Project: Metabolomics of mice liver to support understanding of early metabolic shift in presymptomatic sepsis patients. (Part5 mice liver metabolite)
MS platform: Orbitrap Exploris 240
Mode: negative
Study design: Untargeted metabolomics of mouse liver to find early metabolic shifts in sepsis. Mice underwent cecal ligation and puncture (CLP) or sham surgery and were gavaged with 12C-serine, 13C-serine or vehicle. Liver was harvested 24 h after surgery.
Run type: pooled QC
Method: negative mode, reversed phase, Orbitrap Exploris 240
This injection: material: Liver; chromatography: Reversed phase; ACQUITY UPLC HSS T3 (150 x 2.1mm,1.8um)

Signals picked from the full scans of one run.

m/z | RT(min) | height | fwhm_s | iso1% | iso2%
614.187 | 8.84 | 4.3e4 | 4 | - | -
141.936 | 8.84 | 3.8e4 | 18 | - | -
446.162 | 8.85 | 1.4e5 | 3 | - | -
436.132 | 8.85 | 1.3e5 | 3 | - | -
445.149 | 8.85 | 1.3e5 | 3 | - | -
377.162 | 8.85 | 1.2e5 | 3 | - | -
438.129 | 8.85 | 5.1e4 | 3 | - | -
214.926 | 8.85 | 4.5e4 | 33 | - | -
472.109 | 8.86 | 4.5e4 | 3 | - | -
324.881 | 8.86 | 4.1e4 | 12 | - | -
541.823 | 8.89 | 3.5e4 | 4 | - | -
489.825 | 8.90 | 3.8e4 | 10 | - | -
205.883 | 8.90 | 3.7e4 | 10 | - | -
544.998 | 8.94 | 1.5e5 | 4 | - | -
530.024 | 8.94 | 1.0e5 | 4 | 37 | -
600.008 | 8.94 | 8.6e4 | 3 | - | -
511.963 | 8.94 | 7.0e4 | 3 | - | -
183.856 | 8.94 | 5.5e4 | 5 | - | -
281.902 | 8.94 | 5.1e4 | 10 | - | -
513.960 | 8.94 | 4.9e4 | 3 | - | -
284.878 | 8.94 | 4.0e4 | 4 | - | -
269.877 | 8.94 | 4.0e4 | 10 | - | -
197.902 | 8.94 | 3.9e4 | 10 | - | -
396.146 | 8.95 | 1.1e5 | 6 | - | -
457.099 | 8.95 | 9.4e4 | 6 | - | -
180.905 | 8.95 | 7.2e4 | 13 | - | -
228.908 | 8.95 | 5.0e4 | 23 | - | -
511.828 | 8.95 | 4.5e4 | 15 | - | -
302.912 | 8.95 | 4.4e4 | 12 | - | -
289.895 | 8.95 | 4.3e4 | 14 | - | -
182.902 | 8.95 | 3.7e4 | 5 | - | -
480.811 | 8.95 | 3.6e4 | 7 | - | -
525.087 | 8.96 | 1.3e5 | 5 | - | -
447.144 | 8.96 | 1.1e5 | 7 | - | -
661.062 | 8.96 | 7.7e4 | 6 | - | -
515.131 | 8.96 | 5.6e4 | 6 | - | -
222.901 | 8.96 | 3.8e4 | 15 | - | -
295.882 | 8.96 | 3.8e4 | 9 | - | -
747.692 | 8.96 | 3.6e4 | 20 | - | -
324.846 | 8.96 | 3.6e4 | 10 | - | -
223.901 | 8.97 | 7.7e4 | 17 | - | -
219.951 | 8.97 | 6.6e4 | 6 | - | -
237.873 | 8.97 | 4.7e4 | 12 | - | -
403.849 | 8.97 | 3.9e4 | 16 | - | -
283.856 | 8.97 | 3.8e4 | 12 | - | -
175.961 | 8.97 | 3.6e4 | 9 | - | -
593.074 | 8.98 | 8.5e4 | 5 | - | -
171.886 | 8.98 | 4.0e4 | 10 | - | -
190.933 | 8.99 | 5.1e4 | 12 | - | -
294.880 | 8.99 | 4.5e4 | 37 | - | -
165.844 | 8.99 | 3.7e4 | 14 | - | -
214.880 | 8.99 | 3.6e4 | 10 | - | -
402.867 | 9.00 | 4.3e4 | 91 | - | -
231.871 | 9.01 | 4.2e4 | 16 | - | -
348.839 | 9.01 | 3.6e4 | 17 | - | -
141.868 | 9.02 | 3.6e4 | 18 | - | -
400.069 | 9.04 | 5.9e4 | 3 | - | -
421.188 | 9.04 | 5.8e4 | 3 | - | -
237.931 | 9.04 | 3.5e4 | 18 | - | -
408.101 | 9.06 | 2.1e5 | 3 | - | -
418.130 | 9.06 | 1.1e5 | 3 | - | -
398.072 | 9.06 | 9.5e4 | 3 | - | -
489.175 | 9.06 | 7.3e4 | 4 | - | -
438.178 | 9.06 | 6.7e4 | 3 | - | -
431.107 | 9.06 | 5.4e4 | 3 | - | -
421.078 | 9.06 | 5.2e4 | 3 | - | -
505.244 | 9.06 | 4.0e4 | 5 | - | -
325.833 | 9.07 | 7.5e4 | 7 | - | -
482.138 | 9.08 | 1.2e5 | 5 | - | -
514.148 | 9.08 | 1.2e5 | 4 | - | -
455.188 | 9.08 | 7.2e4 | 9 | - | -
738.022 | 9.08 | 6.6e4 | 3 | - | -
383.221 | 9.08 | 6.4e4 | 4 | - | -
417.208 | 9.08 | 5.8e4 | 5 | - | -
508.086 | 9.08 | 4.7e4 | 3 | - | -
434.137 | 9.08 | 4.7e4 | 4 | - | -
498.105 | 9.08 | 4.6e4 | 3 | - | -
592.092 | 9.08 | 4.2e4 | 4 | - | -
117.000 | 9.08 | 3.9e4 | 43 | - | -
495.115 | 9.09 | 2.2e5 | 4 | 33 | 43
459.139 | 9.09 | 2.0e5 | 5 | 23 | -
593.099 | 9.09 | 6.2e4 | 3 | - | -
480.140 | 9.09 | 4.1e4 | 5 | - | -
154.974 | 9.09 | 3.5e4 | 10 | - | -
134.895 | 9.10 | 6.7e4 | 5 | - | -
443.332 | 9.13 | 1.8e5 | 3 | 29 | -
542.249 | 9.13 | 8.4e4 | 3 | - | -
532.220 | 9.14 | 8.3e4 | 4 | - | -
522.193 | 9.14 | 4.5e4 | 5 | - | -
358.841 | 9.14 | 4.4e4 | 17 | - | -
100.953 | 9.14 | 4.1e4 | 24 | - | -
189.858 | 9.15 | 8.1e4 | 28 | - | -
489.214 | 9.16 | 1.8e5 | 5 | - | -
506.204 | 9.16 | 1.2e5 | 3 | 25 | -
567.157 | 9.16 | 6.0e4 | 3 | - | -
424.226 | 9.16 | 4.6e4 | 3 | - | -
325.907 | 9.16 | 3.9e4 | 20 | - | -
380.922 | 9.16 | 3.8e4 | 16 | - | -
557.201 | 9.18 | 1.4e5 | 3 | - | -
754.739 | 9.18 | 5.7e4 | 28 | - | -
635.144 | 9.18 | 5.1e4 | 3 | - | -
533.201 | 9.18 | 4.0e4 | 3 | - | -
171.879 | 9.18 | 3.8e4 | 9 | - | -
223.901 | 9.19 | 8.2e4 | 4 | - | -
465.214 | 9.19 | 3.9e4 | 3 | - | -
191.946 | 9.19 | 3.6e4 | 24 | - | -
576.862 | 9.20 | 5.6e4 | 10 | - | -
88.933 | 9.20 | 3.9e4 | 24 | - | -
190.933 | 9.21 | 4.8e4 | 9 | - | -
143.932 | 9.21 | 3.9e4 | 25 | - | -
306.908 | 9.21 | 3.7e4 | 12 | - | -
186.934 | 9.22 | 4.0e4 | 18 | - | -
480.811 | 9.24 | 4.1e4 | 45 | - | -
541.823 | 9.24 | 3.6e4 | 16 | - | -
445.092 | 9.25 | 4.8e4 | 3 | - | -
372.899 | 9.25 | 3.9e4 | 18 | - | -
452.108 | 9.25 | 3.8e4 | 3 | - | -
709.990 | 9.26 | 1.9e5 | 4 | 24 | 22
421.078 | 9.26 | 1.5e5 | 4 | - | -
373.204 | 9.26 | 1.3e5 | 4 | - | -
699.961 | 9.26 | 1.2e5 | 4 | - | -
418.130 | 9.26 | 1.0e5 | 5 | - | -
510.132 | 9.26 | 8.9e4 | 5 | - | -
480.103 | 9.26 | 8.4e4 | 3 | - | -
564.061 | 9.26 | 8.1e4 | 2 | - | -
102.934 | 9.26 | 6.9e4 | 7 | - | -
431.107 | 9.26 | 6.2e4 | 3 | - | -
423.075 | 9.26 | 6.1e4 | 3 | - | -
461.178 | 9.26 | 5.5e4 | 4 | - | -
701.960 | 9.26 | 5.1e4 | 3 | - | -
500.103 | 9.26 | 3.9e4 | 5 | - | -
520.161 | 9.27 | 9.4e4 | 5 | 32 | -
410.098 | 9.27 | 8.1e4 | 4 | - | -
447.092 | 9.27 | 8.1e4 | 3 | - | -
223.900 | 9.27 | 7.7e4 | 16 | - | -
171.947 | 9.27 | 5.0e4 | 26 | - | -
175.962 | 9.27 | 4.5e4 | 7 | - | -
338.874 | 9.27 | 4.2e4 | 21 | - | -
507.876 | 9.27 | 4.1e4 | 58 | - | -
406.862 | 9.27 | 4.1e4 | 8 | - | -
83.931 | 9.27 | 3.9e4 | 12 | - | -
276.874 | 9.27 | 3.8e4 | 9 | - | -
619.289 | 9.28 | 5.9e4 | 3 | - | -
294.870 | 9.28 | 4.7e4 | 26 | - | -
556.817 | 9.28 | 4.0e4 | 41 | - | -
355.849 | 9.28 | 3.9e4 | 12 | - | -
530.792 | 9.30 | 4.0e4 | 41 | - | -
250.145 | 9.31 | 7.1e4 | 4 | - | -
238.858 | 9.31 | 5.0e4 | 129 | - | -
624.707 | 9.31 | 4.0e4 | 61 | - | -
371.291 | 9.32 | 6.7e4 | 3 | - | -
327.831 | 9.32 | 5.3e4 | 70 | - | -
497.849 | 9.32 | 4.7e4 | 45 | - | -
582.881 | 9.32 | 4.2e4 | 30 | - | -
324.908 | 9.33 | 3.7e4 | 32 | - | -
669.749 | 9.34 | 3.7e4 | 26 | - | -
327.906 | 9.35 | 4.0e4 | 29 | - | -
346.864 | 9.35 | 4.0e4 | 14 | - | -
102.933 | 9.37 | 6.8e4 | 5 | - | -
517.779 | 9.37 | 3.7e4 | 7 | - | -
518.831 | 9.37 | 3.6e4 | 13 | - | -
256.920 | 9.37 | 3.5e4 | 4 | - | -
722.792 | 9.38 | 3.5e4 | 6 | - | -
210.867 | 9.39 | 7.0e4 | 76 | - | -
361.166 | 9.40 | 9.6e4 | 3 | - | -
378.156 | 9.40 | 6.0e4 | 3 | - | -
429.154 | 9.40 | 4.8e4 | 3 | - | -
224.909 | 9.42 | 5.4e4 | 275 | - | -
489.825 | 9.42 | 4.3e4 | 64 | - | -
494.192 | 9.42 | 3.7e4 | 9 | - | -
333.864 | 9.42 | 3.6e4 | 34 | - | -
461.159 | 9.43 | 1.3e5 | 8 | 23 | -
410.162 | 9.43 | 9.8e4 | 8 | - | -
529.146 | 9.43 | 6.4e4 | 4 | - | -
607.090 | 9.43 | 6.1e4 | 6 | - | -
675.078 | 9.43 | 5.8e4 | 7 | - | -
794.084 | 9.43 | 4.1e4 | 7 | - | -
171.879 | 9.43 | 4.1e4 | 21 | - | -
165.844 | 9.43 | 4.0e4 | 15 | - | -
482.166 | 9.44 | 1.4e5 | 8 | 26 | 52
539.103 | 9.44 | 1.2e5 | 5 | - | -
471.115 | 9.44 | 1.1e5 | 7 | - | -
492.195 | 9.44 | 1.1e5 | 8 | - | -
219.951 | 9.44 | 8.9e4 | 27 | - | -
102.934 | 9.44 | 7.0e4 | 7 | - | -
505.173 | 9.44 | 4.3e4 | 9 | - | -
241.914 | 9.44 | 4.3e4 | 20 | - | -
502.224 | 9.44 | 4.2e4 | 8 | - | -
498.785 | 9.44 | 4.0e4 | 29 | - | -
126.874 | 9.44 | 3.8e4 | 14 | - | -
127.942 | 9.44 | 3.7e4 | 5 | - | -
121.923 | 9.44 | 3.6e4 | 29 | - | -
189.940 | 9.44 | 3.5e4 | 7 | - | -
191.932 | 9.45 | 4.9e4 | 10 | - | -
141.868 | 9.45 | 3.9e4 | 12 | - | -
262.858 | 9.45 | 3.8e4 | 7 | - | -
159.008 | 9.45 | 3.5e4 | 18 | - | -
155.897 | 9.46 | 5.4e4 | 33 | - | -
515.201 | 9.46 | 3.5e4 | 4 | - | -
573.332 | 9.48 | 2.6e5 | 4 | 29 | -
159.887 | 9.48 | 4.2e4 | 9 | - | -
394.817 | 9.48 | 4.0e4 | 47 | - | -
343.893 | 9.48 | 3.7e4 | 37 | - | -
617.768 | 9.49 | 5.1e4 | 38 | - | -
289.895 | 9.49 | 3.9e4 | 41 | - | -
231.871 | 9.49 | 3.7e4 | 22 | - | -
266.897 | 9.49 | 3.6e4 | 14 | - | -
314.848 | 9.49 | 3.5e4 | 18 | - | -
133.907 | 9.51 | 1.2e5 | 54 | - | -
106.944 | 9.52 | 4.1e4 | 48 | - | -
541.824 | 9.52 | 3.9e4 | 24 | - | -
617.358 | 9.54 | 1.3e5 | 4 | 38 | -
250.884 | 9.56 | 6.0e4 | 89 | - | -
666.060 | 9.56 | 5.8e4 | 14 | 52 | -
661.384 | 9.57 | 8.8e4 | 4 | - | -
672.780 | 9.57 | 4.7e4 | 239 | - | -
616.768 | 9.57 | 4.2e4 | 24 | - | -
94.917 | 9.57 | 3.8e4 | 5 | - | -
517.779 | 9.58 | 4.3e4 | 20 | - | -
175.961 | 9.59 | 3.6e4 | 12 | - | -
223.901 | 9.60 | 9.8e4 | 30 | - | -
705.410 | 9.60 | 6.7e4 | 3 | - | -
189.889 | 9.61 | 3.6e4 | 10 | - | -
192.890 | 9.61 | 3.6e4 | 45 | - | -
209.919 | 9.62 | 3.6e4 | 17 | - | -
102.934 | 9.63 | 8.2e4 | 16 | - | -
204.897 | 9.68 | 4.6e4 | 55 | - | -
486.786 | 9.68 | 4.3e4 | 67 | - | -
233.890 | 9.68 | 3.5e4 | 23 | - | -
519.778 | 9.68 | 3.5e4 | 5 | - | -
744.784 | 9.72 | 3.8e4 | 19 | - | -
75.009 | 9.73 | 3.6e4 | 42 | - | -
617.768 | 9.74 | 4.2e4 | 29 | - | -
539.825 | 9.74 | 3.6e4 | 29 | - | -
121.905 | 9.78 | 6.1e4 | 20 | - | -
175.961 | 9.78 | 5.2e4 | 11 | - | -
200.859 | 9.78 | 4.3e4 | 7 | - | -
474.192 | 9.79 | 3.9e4 | 93 | - | -
176.949 | 9.79 | 3.7e4 | 7 | - | -
496.790 | 9.79 | 3.6e4 | 5 | - | -
446.832 | 9.79 | 3.5e4 | 13 | - | -
219.951 | 9.80 | 7.0e4 | 11 | - | -
141.868 | 9.80 | 3.9e4 | 4 | - | -
147.942 | 9.81 | 4.2e4 | 13 | - | -
121.923 | 9.81 | 3.8e4 | 11 | - | -
206.855 | 9.82 | 6.2e4 | 145 | - | -
690.750 | 9.82 | 3.5e4 | 41 | - | -
610.810 | 9.83 | 5.6e4 | 59 | - | -
619.767 | 9.84 | 4.9e4 | 24 | - | -
756.740 | 9.84 | 4.0e4 | 43 | - | -
353.213 | 9.84 | 3.9e4 | 4 | - | -
348.839 | 9.84 | 3.6e4 | 27 | - | -
204.897 | 9.84 | 3.6e4 | 32 | - | -
223.901 | 9.85 | 1.1e5 | 15 | - | -
325.907 | 9.85 | 4.0e4 | 87 | - | -
262.858 | 9.86 | 3.8e4 | 11 | - | -
544.819 | 9.87 | 5.9e4 | 11 | - | -
128.871 | 9.87 | 3.6e4 | 10 | - | -
102.934 | 9.90 | 7.2e4 | 7 | - | -
349.867 | 9.90 | 5.9e4 | 34 | - | -
318.798 | 9.91 | 5.1e4 | 49 | - | -
134.895 | 9.93 | 7.6e4 | 7 | - | -
147.947 | 9.93 | 5.4e4 | 5 | - | -
83.931 | 9.93 | 4.9e4 | 9 | - | -
241.914 | 9.93 | 4.7e4 | 26 | - | -
384.874 | 9.93 | 3.8e4 | 9 | - | -
127.942 | 9.93 | 3.6e4 | 25 | - | -
174.926 | 9.93 | 3.5e4 | 7 | - | -
212.911 | 9.94 | 7.5e4 | 6 | - | -
464.803 | 9.94 | 4.2e4 | 63 | - | -
200.859 | 9.94 | 4.1e4 | 5 | - | -
171.947 | 9.94 | 3.8e4 | 26 | - | -
207.931 | 9.95 | 5.2e4 | 24 | - | -
274.859 | 9.95 | 4.3e4 | 31 | - | -
297.925 | 9.95 | 3.8e4 | 165 | - | -
612.331 | 9.96 | 2.0e5 | 5 | 39 | -
102.934 | 9.96 | 6.9e4 | 7 | - | -
263.866 | 9.96 | 5.1e4 | 19 | - | -
619.016 | 9.97 | 4.1e4 | 3 | - | -
348.839 | 9.97 | 3.8e4 | 14 | - | -
330.899 | 9.97 | 3.8e4 | 30 | - | -
204.974 | 9.97 | 3.7e4 | 25 | - | -
596.010 | 9.99 | 1.8e5 | 4 | 44 | 49
475.175 | 10.00 | 6.3e4 | 7 | - | -
172.894 | 10.00 | 6.0e4 | 22 | - | -
158.893 | 10.00 | 3.7e4 | 57 | - | -
485.131 | 10.01 | 4.2e4 | 5 | - | -
588.331 | 10.02 | 2.6e5 | 4 | 39 | -
407.187 | 10.02 | 1.2e5 | 7 | 27 | -
164.895 | 10.02 | 3.8e4 | 5 | - | -
187.842 | 10.02 | 3.5e4 | 5 | - | -
219.951 | 10.03 | 8.7e4 | 28 | - | -
632.318 | 10.03 | 6.1e4 | 4 | - | -
424.178 | 10.03 | 3.7e4 | 12 | - | -
274.960 | 10.03 | 3.6e4 | 9 | - | -
262.858 | 10.03 | 3.6e4 | 22 | - | -
380.070 | 10.04 | 4.8e4 | 3 | - | -
302.874 | 10.04 | 3.6e4 | 7 | - | -
330.827 | 10.04 | 3.6e4 | 14 | - | -
328.098 | 10.05 | 2.6e5 | 4 | 22 | -
500.279 | 10.05 | 8.5e4 | 4 | - | -
341.076 | 10.05 | 6.3e4 | 4 | - | -
598.854 | 10.05 | 5.8e4 | 67 | - | -
518.831 | 10.05 | 4.0e4 | 36 | - | -
372.900 | 10.05 | 3.8e4 | 32 | - | -
256.921 | 10.05 | 3.6e4 | 6 | - | -
654.805 | 10.07 | 4.3e4 | 59 | - | -
141.936 | 10.07 | 4.0e4 | 13 | - | -
159.887 | 10.07 | 3.9e4 | 8 | - | -
544.818 | 10.09 | 4.2e4 | 138 | - | -
183.856 | 10.11 | 8.4e4 | 3 | - | -
200.859 | 10.11 | 7.1e4 | 3 | - | -
147.947 | 10.11 | 4.8e4 | 72 | - | -
397.138 | 10.11 | 4.2e4 | 7 | - | -
121.923 | 10.11 | 3.7e4 | 20 | - | -
174.926 | 10.11 | 3.6e4 | 16 | - | -
182.902 | 10.11 | 3.5e4 | 41 | - | -
223.901 | 10.12 | 9.8e4 | 15 | - | -
263.866 | 10.12 | 3.8e4 | 10 | - | -
380.922 | 10.12 | 3.7e4 | 43 | - | -
342.854 | 10.12 | 3.6e4 | 16 | - | -
209.919 | 10.13 | 4.8e4 | 17 | - | -
530.792 | 10.16 | 3.5e4 | 7 | - | -
219.845 | 10.17 | 4.8e4 | 332 | - | -
102.933 | 10.19 | 6.6e4 | 3 | - | -
744.784 | 10.19 | 3.6e4 | 7 | - | -
126.874 | 10.20 | 3.8e4 | 68 | - | -
314.848 | 10.23 | 3.5e4 | 23 | - | -
102.933 | 10.24 | 5.6e4 | 3 | - | -
276.874 | 10.24 | 4.8e4 | 34 | - | -
327.906 | 10.24 | 3.5e4 | 23 | - | -
644.850 | 10.25 | 3.8e4 | 17 | - | -
557.813 | 10.26 | 3.6e4 | 5 | - | -
102.933 | 10.29 | 7.1e4 | 5 | - | -
266.896 | 10.30 | 4.8e4 | 32 | - | -
257.919 | 10.30 | 4.8e4 | 321 | - | -
117.000 | 10.31 | 3.8e4 | 40 | - | -
212.921 | 10.32 | 4.5e4 | 108 | - | -
146.884 | 10.32 | 3.9e4 | 48 | - | -
489.825 | 10.35 | 4.2e4 | 28 | - | -
511.818 | 10.36 | 3.9e4 | 5 | - | -
130.984 | 10.36 | 3.6e4 | 13 | - | -
223.901 | 10.38 | 8.3e4 | 15 | - | -
102.934 | 10.39 | 8.4e4 | 17 | - | -
219.951 | 10.41 | 9.3e4 | 22 | - | -
380.922 | 10.42 | 3.9e4 | 7 | - | -
616.768 | 10.42 | 3.9e4 | 15 | - | -
260.902 | 10.42 | 3.8e4 | 5 | - | -
170.833 | 10.43 | 4.0e4 | 16 | - | -
166.994 | 10.43 | 3.8e4 | 31 | - | -
425.258 | 10.45 | 2.2e5 | 4 | 24 | -
223.901 | 10.45 | 7.8e4 | 6 | - | -
159.008 | 10.46 | 3.6e4 | 9 | - | -
302.874 | 10.46 | 3.6e4 | 22 | - | -
372.900 | 10.46 | 3.6e4 | 20 | - | -
203.074 | 10.47 | 3.6e4 | 12 | - | -
306.908 | 10.48 | 3.6e4 | 59 | - | -
357.922 | 10.50 | 3.6e4 | 15 | - | -
204.974 | 10.50 | 3.5e4 | 22 | - | -
223.900 | 10.52 | 7.5e4 | 10 | - | -
191.932 | 10.52 | 5.5e4 | 59 | - | -
175.961 | 10.52 | 4.9e4 | 63 | - | -
263.866 | 10.52 | 4.5e4 | 22 | - | -
556.816 | 10.53 | 4.8e4 | 61 | - | -
756.740 | 10.53 | 4.0e4 | 5 | - | -
624.707 | 10.53 | 3.7e4 | 18 | - | -
690.749 | 10.55 | 3.7e4 | 20 | - | -
557.814 | 10.57 | 4.0e4 | 7 | - | -
469.284 | 10.58 | 1.4e5 | 5 | - | -
410.812 | 10.58 | 4.3e4 | 233 | - | -
748.723 | 10.58 | 3.7e4 | 11 | - | -
412.192 | 10.60 | 8.8e4 | 5 | - | -
200.859 | 10.60 | 5.6e4 | 3 | - | -
241.914 | 10.60 | 4.7e4 | 20 | - | -
171.947 | 10.60 | 4.4e4 | 14 | - | -
197.902 | 10.61 | 4.3e4 | 116 | - | -
624.755 | 10.62 | 4.7e4 | 71 | - | -
380.922 | 10.62 | 4.2e4 | 26 | - | -
102.934 | 10.63 | 6.0e4 | 5 | - | -
402.867 | 10.65 | 4.1e4 | 122 | - | -
538.826 | 10.67 | 3.6e4 | 22 | - | -
657.749 | 10.68 | 4.2e4 | 108 | - | -
223.901 | 10.69 | 1.0e5 | 11 | - | -
513.310 | 10.70 | 8.1e4 | 5 | - | -
190.924 | 10.71 | 3.5e4 | 6 | - | -
219.951 | 10.72 | 8.7e4 | 13 | - | -
102.934 | 10.72 | 7.1e4 | 3 | - | -
119.033 | 10.72 | 3.9e4 | 10 | - | -
394.817 | 10.72 | 3.7e4 | 14 | - | -
324.908 | 10.74 | 3.6e4 | 39 | - | -
146.884 | 10.75 | 3.7e4 | 21 | - | -
223.901 | 10.76 | 1.0e5 | 9 | - | -
171.947 | 10.76 | 5.2e4 | 7 | - | -
199.887 | 10.78 | 5.5e4 | 109 | - | -
318.798 | 10.79 | 4.9e4 | 9 | - | -
251.938 | 10.79 | 3.6e4 | 29 | - | -
321.211 | 10.80 | 7.6e4 | 4 | - | -
289.895 | 10.80 | 4.6e4 | 167 | - | -
223.901 | 10.82 | 9.3e4 | 11 | - | -
219.951 | 10.82 | 7.7e4 | 11 | - | -
